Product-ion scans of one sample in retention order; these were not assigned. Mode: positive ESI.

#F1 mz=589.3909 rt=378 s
516.3423,3
516.8428,3
545.3633,32
545.8651,23
546.3657,10
546.8674,2
586.0406,2
586.3661,4
586.7047,2
589.3902,100

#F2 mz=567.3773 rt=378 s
157.0950,1
545.3611,1
546.3557,1
546.8506,1
556.3547,2
556.8551,1
567.3772,100

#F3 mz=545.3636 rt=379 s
524.3406,1
524.8396,1
545.3632,100

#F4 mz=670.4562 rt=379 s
641.4348,2
641.9354,1
670.4556,100

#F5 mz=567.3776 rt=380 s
157.0921,1
545.3640,1
546.3577,1
556.3540,2
556.8567,1
567.3770,100

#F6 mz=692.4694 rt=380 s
545.3627,2
662.4401,3
662.9432,2
681.4445,4
681.9462,3
688.9395,2
689.4409,2
690.4090,2
690.7484,2
692.4688,100

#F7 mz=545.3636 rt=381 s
524.3399,1
524.8417,1
545.3635,100

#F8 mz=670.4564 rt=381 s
669.4404,1
669.7657,1
669.9464,1
670.4561,100

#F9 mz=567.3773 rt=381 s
157.0928,1
295.1357,1
545.3622,1
545.8630,1
546.3541,1
556.3535,3
556.8588,2
557.3527,1
567.3768,100

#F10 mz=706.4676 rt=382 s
662.4398,4
662.9420,3
670.4557,100
670.9578,69
671.4594,23
671.9615,6
704.4692,5
704.7522,2
706.4677,82

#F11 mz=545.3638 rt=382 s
524.3397,1
524.8406,1
545.3637,100

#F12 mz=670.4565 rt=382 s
669.4463,2
669.9499,1
670.4563,100

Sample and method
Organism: Paenibacillus
MS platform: impact HD
Material: bacterial culture extract
Treatment: no additive
Time: 96 h
Medium: BHI
Data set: Paenibacillus spp with coffee extracts Pilot 1
Accession: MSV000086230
